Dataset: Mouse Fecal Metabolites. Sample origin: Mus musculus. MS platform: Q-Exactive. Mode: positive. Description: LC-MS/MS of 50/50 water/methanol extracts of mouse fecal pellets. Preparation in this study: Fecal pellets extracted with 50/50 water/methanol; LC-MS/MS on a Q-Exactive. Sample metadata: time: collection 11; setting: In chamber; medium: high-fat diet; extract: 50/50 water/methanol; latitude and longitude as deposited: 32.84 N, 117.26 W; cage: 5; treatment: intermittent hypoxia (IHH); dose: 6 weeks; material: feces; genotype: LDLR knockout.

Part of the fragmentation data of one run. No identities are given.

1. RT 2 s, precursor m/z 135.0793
m_z = { 83.0241,84.0319,93.0447,94.0526,95.0557,95.0604,135.0794 };
abundance = { 0.03,0.12,1.00,0.77,0.04,0.03,0.60 };

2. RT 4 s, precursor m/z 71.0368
m_z = { 55.0547,56.9652,57.0577,60.9581,67.5102 };
abundance = { 0.25,1.00,0.06,0.06,0.20 };

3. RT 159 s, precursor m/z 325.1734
m_z = { 86.0965,120.0809,126.0220,126.0915,136.0759,163.0388,164.0705,165.0742,182.0814,183.0848 };
abundance = { 0.05,0.04,0.06,0.05,0.12,0.05,1.00,0.11,0.65,0.08 };

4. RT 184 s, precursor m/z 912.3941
m_z = { 148.0757,166.0862,194.0814,273.1591,291.1696,301.1537,302.1572,319.1646,320.1680,462.2685 };
abundance = { 0.46,0.77,0.28,0.35,0.10,0.46,0.07,1.00,0.17,0.06 };

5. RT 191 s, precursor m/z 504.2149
m_z = { 108.0809,212.1074,226.1223,254.1173,272.1276,379.1323,380.1354,381.1390 };
abundance = { 0.05,0.04,0.04,0.16,0.04,1.00,0.26,0.05 };

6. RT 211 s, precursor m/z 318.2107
m_z = { 95.0854,109.1012,121.1013,148.0775,166.0885,253.1947,255.1742,271.2051,301.1842,318.2132 };
abundance = { 0.33,0.30,0.29,0.30,0.37,0.33,0.38,0.38,0.28,1.00 };

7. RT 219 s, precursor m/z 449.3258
m_z = { 81.0699,95.0855,107.0857,109.1011,147.1171,159.1168,253.1943,271.2052,395.2951,413.3047 };
abundance = { 0.76,0.83,0.84,0.74,0.71,0.71,0.80,0.83,1.00,0.99 };

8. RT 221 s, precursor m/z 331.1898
m_z = { 133.1013,135.1169,145.0648,147.1169,161.1323,163.0752,171.1167,285.1890,313.1837,313.2205 };
abundance = { 0.39,0.63,0.40,0.67,1.00,0.55,0.65,0.37,0.43,0.38 };

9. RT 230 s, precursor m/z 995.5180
m_z = { 337.2517,355.2631,356.2664,357.2698,373.2737,374.2770,375.2800,391.2826,408.3112,409.3159 };
abundance = { 0.05,1.00,0.37,0.05,0.89,0.33,0.04,0.04,0.13,0.05 };

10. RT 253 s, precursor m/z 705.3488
m_z = { 290.1014,292.1174,343.1653,344.1693,415.1855,466.2325,467.2388,591.3175,592.3201 };
abundance = { 0.13,0.06,1.00,0.26,0.04,0.05,0.04,0.23,0.09 };

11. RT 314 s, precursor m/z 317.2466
m_z = { 57.0703,71.0858,81.0700,95.0854,109.1012,121.1012,147.1169,149.0961,256.0023,271.2049 };
abundance = { 0.74,0.68,0.81,1.00,0.96,0.65,0.66,0.88,0.65,0.94 };

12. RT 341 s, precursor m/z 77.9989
m_z = { 52.0187,53.0027,55.0183,63.9981,72.9373 };
abundance = { 1.00,0.04,0.05,0.04,0.05 };

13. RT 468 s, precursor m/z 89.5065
m_z = { 55.9348,57.9352,72.9373,74.9977,77.9988,84.9457,86.0063,87.0040,88.0041 };
abundance = { 0.05,0.12,0.46,0.05,0.10,0.06,0.03,1.00,0.86 };
